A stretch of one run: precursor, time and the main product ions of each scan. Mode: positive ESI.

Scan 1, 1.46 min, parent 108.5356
ABUNDANT (> 30 %) at m/z 87.001 90.526 98.011 98.514 99.528.
LESS ABUNDANT (5–30 %) at m/z 99.320 99.943.

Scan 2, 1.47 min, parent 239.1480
ABUNDANT (> 30 %) at m/z 95.083 109.105 130.139 153.997 157.155 166.081 169.992 188.054 217.063 221.106 221.133 239.150.
LESS ABUNDANT (5–30 %) at m/z 99.116 125.058 137.003 149.093 156.009 182.081 194.108 203.087 223.097 227.088.

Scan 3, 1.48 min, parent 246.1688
ABUNDANT (> 30 %) at m/z 85.029 86.091 107.073 114.085 124.079 132.085 136.074 144.068 181.060 188.066 200.015 205.091 208.042 211.121 246.168.
LESS ABUNDANT (5–30 %) at m/z 191.070 199.060 200.069 201.105 209.107 218.072 235.086.

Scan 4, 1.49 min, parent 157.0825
ABUNDANT (> 30 %) at m/z 157.082.
LESS ABUNDANT (5–30 %) at m/z 84.045 85.107 97.071 106.993 112.082 113.958 132.177 139.075 141.090.
LOW ABUNDANCE (≤ 5 %) at m/z 98.857 125.862 125.933.

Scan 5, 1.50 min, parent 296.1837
ABUNDANT (> 30 %) at m/z 94.049 97.076 183.100 225.049.
LESS ABUNDANT (5–30 %) at m/z 114.088 121.097 139.049 157.046 164.091 166.091 184.101 203.097 215.056 236.133 244.173 260.102 260.170 263.138 277.186 278.140 279.131 286.066.

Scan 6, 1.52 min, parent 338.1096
ABUNDANT (> 30 %) at m/z 120.084 139.053 171.135 184.098 198.080 205.091 206.120 213.003 222.985 223.099 225.111 226.068 226.095 227.094 235.169 279.086 281.082 294.053 294.128 318.172 319.123 338.105.

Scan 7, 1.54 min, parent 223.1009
ABUNDANT (> 30 %) at m/z 85.100 86.907 97.966 111.981 113.971 120.082 121.032 144.111 144.993 149.066 153.014 159.967 166.083 167.081 175.068 177.020 177.100 178.117 187.031 200.148 204.067 205.148.

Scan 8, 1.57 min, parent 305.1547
ABUNDANT (> 30 %) at m/z 106.047 122.086 125.027 137.101 146.079 161.133 172.054 175.139 187.099 214.992 217.072 245.066 246.177 258.137 259.048 263.095 277.058 288.121 303.202 305.156.
LESS ABUNDANT (5–30 %) at m/z 159.083 185.122.

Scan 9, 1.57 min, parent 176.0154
ABUNDANT (> 30 %) at m/z 94.028 106.991 111.023 128.956 132.039 136.071 139.007 141.086 143.101 153.007 158.002 158.952 159.098 168.000 169.006 176.017.
LESS ABUNDANT (5–30 %) at m/z 157.018.

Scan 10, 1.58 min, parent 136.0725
ABUNDANT (> 30 %) at m/z 136.072.
LESS ABUNDANT (5–30 %) at m/z 82.015 89.064 112.859 116.002 124.053 125.000 127.069 133.059.
LOW ABUNDANCE (≤ 5 %) at m/z 108.910 115.900.

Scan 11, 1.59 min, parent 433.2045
ABUNDANT (> 30 %) at m/z 188.070 189.068 205.094.
LESS ABUNDANT (5–30 %) at m/z 144.082 161.097 186.086 197.024 208.002 213.119 217.090 223.094 241.030 249.159 273.048 276.075 280.060 322.109 329.053 340.173 367.136 375.113 405.061.

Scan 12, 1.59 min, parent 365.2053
ABUNDANT (> 30 %) at m/z 118.062 132.078 137.089 183.093 184.101 188.069 189.074 205.094 206.103 213.058 219.057 225.109 238.046 251.088 252.101 276.154 299.047 324.346 343.164 344.170 347.275 349.122.

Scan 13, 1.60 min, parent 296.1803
ABUNDANT (> 30 %) at m/z 177.089 183.099 219.030 254.072 277.153.
LESS ABUNDANT (5–30 %) at m/z 113.134 120.084 162.068 162.103 166.084 169.045 177.112 179.078 182.011 184.095 232.045 236.011 236.060 237.093 257.249 277.130 289.097.

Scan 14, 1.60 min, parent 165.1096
ABUNDANT (> 30 %) at m/z 84.958 103.081 107.044 120.081 120.975 132.051 140.026 143.991 148.077 149.020 153.053 155.996 162.055.
LESS ABUNDANT (5–30 %) at m/z 125.982 149.107.

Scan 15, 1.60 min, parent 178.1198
ABUNDANT (> 30 %) at m/z 130.991 132.007 135.940 136.070 140.049 155.096 158.952 162.045 162.063 175.118 178.121.
LESS ABUNDANT (5–30 %) at m/z 133.085 149.151 150.999 159.818 159.959 163.981 168.100.

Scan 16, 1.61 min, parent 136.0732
ABUNDANT (> 30 %) at m/z 136.071.
LESS ABUNDANT (5–30 %) at m/z 89.058 107.993 124.053 133.970 134.113.

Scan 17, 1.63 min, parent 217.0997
ABUNDANT (> 30 %) at m/z 131.014 144.080 217.099.
LESS ABUNDANT (5–30 %) at m/z 93.899 95.083 97.066 111.047 125.093 146.074 146.993 155.064 161.063 181.103 183.101 184.123 193.005 193.101 194.974 195.056 201.080 201.184 207.071.

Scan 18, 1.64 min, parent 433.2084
ABUNDANT (> 30 %) at m/z 188.068 189.069 205.095.
LESS ABUNDANT (5–30 %) at m/z 143.982 146.057 185.076 189.006 189.090 207.091 223.094 228.183 234.051 251.108 309.226 312.000 321.189 329.183 334.245 365.048 408.111 414.190 416.248.

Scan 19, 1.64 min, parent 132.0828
ABUNDANT (> 30 %) at m/z 86.096 113.965 114.109 115.081 116.069.

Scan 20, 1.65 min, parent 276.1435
ABUNDANT (> 30 %) at m/z 98.068 127.071 140.054 162.036 169.107 186.113 202.096 205.080 233.125 257.236 276.142.
LESS ABUNDANT (5–30 %) at m/z 111.086 119.089 144.092 192.891 215.088 219.055 222.967 223.094 230.139 233.073 247.124.

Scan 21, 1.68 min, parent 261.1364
ABUNDANT (> 30 %) at m/z 77.969 86.097 96.086 130.047 132.103 135.076 139.110 156.016 170.116 173.017 174.994 180.097 189.056 189.124 198.108 199.066 201.105 218.137 225.070 242.013 244.136 245.074.

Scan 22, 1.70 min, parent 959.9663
ABUNDANT (> 30 %) at m/z 225.107 337.122 435.138 445.105 570.044 579.040 587.990 590.712 599.129 628.565 681.097 725.448 735.085 757.951 778.879 781.850 782.150 834.628 841.032 957.968 958.011 959.976.

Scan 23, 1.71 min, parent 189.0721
ABUNDANT (> 30 %) at m/z 143.994 144.098 146.059 167.081 170.062.
LESS ABUNDANT (5–30 %) at m/z 109.063 118.063 121.954 143.065 144.081 147.064 149.020 155.072 156.061 159.058 162.053 167.954 167.974 168.059 177.031 181.114 189.069.

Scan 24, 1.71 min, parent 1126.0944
ABUNDANT (> 30 %) at m/z 170.070 188.069 189.074 205.095 325.038 477.254 592.612 599.587 617.051 773.148 781.089 796.666 841.562 922.006 945.128.
LESS ABUNDANT (5–30 %) at m/z 227.070 295.134 733.642 845.026 868.328 922.108 924.016.

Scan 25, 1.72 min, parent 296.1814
ABUNDANT (> 30 %) at m/z 183.096 184.104.
LESS ABUNDANT (5–30 %) at m/z 119.089 136.075 139.046 165.096 166.132 175.108 183.126 185.106 193.010 198.061 221.231 237.026 239.238 240.990 254.040 254.065 255.020 257.081 257.249 275.290.

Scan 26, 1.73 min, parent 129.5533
ABUNDANT (> 30 %) at m/z 84.038 100.983 101.061 111.966 112.006 118.041.

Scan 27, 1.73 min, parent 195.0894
ABUNDANT (> 30 %) at m/z 136.072 195.088.
LESS ABUNDANT (5–30 %) at m/z 83.030 84.904 89.058 110.864 111.030 127.978 133.088 137.075 138.050 138.083 139.077 148.051 151.095 152.940 154.086 156.874 167.972 176.983 188.931 191.117.

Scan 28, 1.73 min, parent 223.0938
ABUNDANT (> 30 %) at m/z 97.968 125.096 133.051 155.064 159.967 182.094 189.133 191.117 198.951 201.037 216.040 223.094.
LESS ABUNDANT (5–30 %) at m/z 161.150 164.038 172.135 204.086 205.125.

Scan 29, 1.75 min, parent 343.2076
ABUNDANT (> 30 %) at m/z 183.097.
LESS ABUNDANT (5–30 %) at m/z 97.100 114.091 126.937 136.067 144.068 163.074 184.101 192.880 201.048 201.150 212.073 212.131 216.051 221.059 230.054 231.177 236.943 244.068 246.081 304.223 328.214.

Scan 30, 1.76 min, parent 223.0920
ABUNDANT (> 30 %) at m/z 104.053 116.073 120.049 132.062 147.119 155.974 165.040 167.066 171.166 181.074 183.103 189.136 206.023 207.128 209.979 216.964 223.093.
LESS ABUNDANT (5–30 %) at m/z 200.967 205.077.

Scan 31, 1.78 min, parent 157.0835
ABUNDANT (> 30 %) at m/z 99.047 125.000 133.970 141.094 157.084.
LESS ABUNDANT (5–30 %) at m/z 97.008 100.013 110.073 113.960 114.086 120.907 124.026 127.060 138.058 139.073 139.960.

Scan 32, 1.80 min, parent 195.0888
ABUNDANT (> 30 %) at m/z 106.849 133.069 134.106 138.061 138.074 162.058 173.106 182.074 186.054 195.086.
LESS ABUNDANT (5–30 %) at m/z 136.079 138.070 154.076 174.979 177.928.

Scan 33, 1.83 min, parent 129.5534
ABUNDANT (> 30 %) at m/z 86.019 97.022 107.081 109.036 110.971 111.042 114.094 122.845 122.895.

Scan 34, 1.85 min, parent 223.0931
ABUNDANT (> 30 %) at m/z 75.072 95.050 119.050 121.034 124.053 134.097 137.087 141.952 173.059 174.065 177.015 187.143 188.098 200.038 200.992 203.018 205.000 205.120 207.157.
LESS ABUNDANT (5–30 %) at m/z 151.075 180.131 181.015.

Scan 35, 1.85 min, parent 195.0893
ABUNDANT (> 30 %) at m/z 151.068 195.085.
LESS ABUNDANT (5–30 %) at m/z 89.064 99.085 105.030 107.049 131.002 131.971 133.079 135.049 136.076 136.941 138.065 145.983 149.093 153.110 158.963 162.050 165.050 167.987 179.073 184.071.

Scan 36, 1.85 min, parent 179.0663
ABUNDANT (> 30 %) at m/z 95.969 105.034 116.899 117.076 119.045 121.067 124.048 132.001 142.064 143.006 143.108 147.039 156.981 157.942 159.962 161.027 167.054 179.069.

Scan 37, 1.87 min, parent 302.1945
ABUNDANT (> 30 %) at m/z 102.092 116.073 302.198.
LESS ABUNDANT (5–30 %) at m/z 97.993 117.069 122.040 139.035 139.077 144.097 166.066 172.057 183.142 189.089 194.097 217.064 258.080 258.128 263.080 283.015 283.176 285.257 285.281.

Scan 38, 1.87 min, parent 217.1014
ABUNDANT (> 30 %) at m/z 144.078 146.979 183.101 217.098.
LESS ABUNDANT (5–30 %) at m/z 95.017 139.108 145.077 146.998 167.040 171.088 172.127 173.159 174.992 182.132 194.033 195.051 198.078 199.106 200.086 203.080.

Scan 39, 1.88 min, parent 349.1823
ABUNDANT (> 30 %) at m/z 121.027 123.032 139.047 159.058 159.081 160.065 191.030 199.058 199.137 208.054 208.103 217.084 232.049 261.030 277.071 291.126 291.149 303.118 309.051.

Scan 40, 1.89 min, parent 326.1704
ABUNDANT (> 30 %) at m/z 111.078 112.088 121.088 127.035 127.067 130.073 156.076 181.034 197.116 212.082 226.992 239.136 251.014 269.156 274.977 282.103 282.233 284.941 286.006 295.199 302.149 326.169.

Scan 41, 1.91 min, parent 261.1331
ABUNDANT (> 30 %) at m/z 261.131.
LESS ABUNDANT (5–30 %) at m/z 86.097 132.100 133.104 167.084 188.074 190.053 196.135 227.064 254.104.
LOW ABUNDANCE (≤ 5 %) at m/z 83.088 130.052 139.103 142.044 175.092 196.024 198.145 219.054 225.023 225.175 243.093 243.119.

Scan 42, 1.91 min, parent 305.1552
ABUNDANT (> 30 %) at m/z 167.027 184.015 230.042 277.060 305.154.
LESS ABUNDANT (5–30 %) at m/z 89.100 114.060 116.069 130.085 146.083 147.085 149.069 149.103 181.063 187.104 189.095 217.096 224.939 227.055 246.163 259.007 288.077.

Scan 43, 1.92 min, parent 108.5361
ABUNDANT (> 30 %) at m/z 80.059 87.006 89.505 96.008 97.513 98.513.
LESS ABUNDANT (5–30 %) at m/z 98.796.

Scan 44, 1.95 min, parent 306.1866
ABUNDANT (> 30 %) at m/z 98.972 146.081 149.010 149.090 156.076 167.038 182.118 185.009 192.072 193.049 215.048 216.206 223.029 224.043 246.160 254.145 265.060 272.041 279.048 306.189.
LESS ABUNDANT (5–30 %) at m/z 147.068 273.038.

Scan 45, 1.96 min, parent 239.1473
ABUNDANT (> 30 %) at m/z 89.060 133.084 181.084 203.087.
LESS ABUNDANT (5–30 %) at m/z 78.893 97.094 99.041 101.059 109.067 111.042 139.048 177.049 177.083 187.115 189.968 202.005 216.046 218.034 220.079 221.163 230.102 230.775.

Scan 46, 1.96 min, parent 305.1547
ABUNDANT (> 30 %) at m/z 305.155.
LESS ABUNDANT (5–30 %) at m/z 111.093 117.077 120.062 146.080 147.087 171.075 175.108 179.004 182.081 183.088 191.180 200.043 205.011 213.047 217.072 226.201 262.068 262.153 277.071 289.171 303.204.

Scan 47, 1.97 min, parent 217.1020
ABUNDANT (> 30 %) at m/z 95.048 99.043 111.082 125.058 144.080 158.071 158.121 163.077 183.105 217.099.
LESS ABUNDANT (5–30 %) at m/z 97.993 101.059 137.094 145.079 156.071 159.962 165.092 174.995 180.144 198.125 199.100 204.062.

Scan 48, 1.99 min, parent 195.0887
ABUNDANT (> 30 %) at m/z 89.058 100.088 111.080 123.041 133.031 133.086 136.069 138.062 139.939 147.063 147.121 151.031 151.981 156.076 158.047 163.079 168.000 171.028 171.950 175.047 176.103 176.824.

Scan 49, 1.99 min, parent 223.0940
ABUNDANT (> 30 %) at m/z 223.091.
LESS ABUNDANT (5–30 %) at m/z 102.071 111.040 117.052 122.095 123.043 134.064 139.918 147.061 149.069 174.115 176.071 177.043 182.089 182.951 183.088 184.079 204.081 204.113 205.105 215.088 216.966.

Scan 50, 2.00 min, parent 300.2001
ABUNDANT (> 30 %) at m/z 89.058 103.078 133.084 134.092 167.033 172.059 177.123 197.125 198.114 203.080 205.125 232.018 236.069 256.929 257.241 273.098 281.142 281.169 283.177 284.171 293.045 300.205.

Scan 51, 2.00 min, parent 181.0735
ABUNDANT (> 30 %) at m/z 181.072.
LESS ABUNDANT (5–30 %) at m/z 97.967 123.044 124.049 125.058 135.081 139.045 141.094 141.970 150.812 159.969.
LOW ABUNDANCE (≤ 5 %) at m/z 98.982 103.049 105.034 112.847 121.069 124.079 139.984 141.950 155.099 158.970 167.097.

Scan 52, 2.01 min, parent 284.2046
ABUNDANT (> 30 %) at m/z 89.064 239.150.
LESS ABUNDANT (5–30 %) at m/z 93.072 97.061 107.090 114.054 133.083 136.931 166.091 173.164 177.109 178.109 199.162 213.073 223.133 225.062 225.112 239.178 264.090 267.171 267.213 284.203.

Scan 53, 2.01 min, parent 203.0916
ABUNDANT (> 30 %) at m/z 93.067 99.110 106.991 109.065 111.085 112.084 117.981 122.031 141.098 143.996 144.066 145.055 152.074 157.086 159.063 159.088 162.998 166.086 166.132 175.117 190.039 203.089.

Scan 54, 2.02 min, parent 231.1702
ABUNDANT (> 30 %) at m/z 116.077 129.058 132.111 139.077 144.080 150.092 153.054 158.093 162.010 167.035 167.100 172.088 177.073 178.122 181.101 188.077 201.128 212.067 212.154 220.056 222.104 231.167.

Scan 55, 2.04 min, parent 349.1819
ABUNDANT (> 30 %) at m/z 349.184.
LESS ABUNDANT (5–30 %) at m/z 120.082 169.102 181.063 182.084 185.079 188.090 189.084 199.005 200.072 212.154 213.128 224.993 243.208 249.115 275.135 291.180 312.145 320.161 330.158 331.228 342.071.

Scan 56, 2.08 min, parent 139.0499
ABUNDANT (> 30 %) at m/z 100.987 139.047.
LESS ABUNDANT (5–30 %) at m/z 98.066 113.034 116.987 118.028 121.042 121.963 122.042 124.991 126.043.

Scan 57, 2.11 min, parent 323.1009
ABUNDANT (> 30 %) at m/z 87.043 95.091 116.069 122.040 152.012 159.013 169.081 175.078 188.125 207.054 231.083 233.067 244.061 277.095 278.104 280.170 283.048 295.128 305.066 321.127 321.201 323.104.

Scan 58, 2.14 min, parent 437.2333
ABUNDANT (> 30 %) at m/z 437.237.
LESS ABUNDANT (5–30 %) at m/z 100.073 133.106 140.073 145.065 158.117 192.133 195.072 201.122 213.117 218.049 231.042 244.130 249.147 249.175 266.999 273.127 308.126 320.282 344.112 361.204 417.206.

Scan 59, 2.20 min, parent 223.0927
ABUNDANT (> 30 %) at m/z 223.093.
LESS ABUNDANT (5–30 %) at m/z 82.026 86.097 90.876 110.068 132.094 141.079 145.048 147.099 149.098 157.964 161.064 163.107 178.050 184.938 186.097 187.038 189.116 200.969 204.081 205.042 208.105.

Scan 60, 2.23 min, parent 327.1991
ABUNDANT (> 30 %) at m/z 89.061 133.086 177.112 280.165 283.171 327.195.
LESS ABUNDANT (5–30 %) at m/z 90.067 115.088 166.099 178.919 195.126 213.105 215.109 219.107 221.165 238.156 239.148 251.141 255.058 265.155 280.199 282.172.

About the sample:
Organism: Homo sapiens
Acquired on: maXis
Clinical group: healthy
Material: skin swab, ring finger
Extract: ethanol-water (1:1)
Method: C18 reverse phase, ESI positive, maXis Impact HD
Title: Forensic study, swabs of hands and objects, 80 volunteers.
Accession: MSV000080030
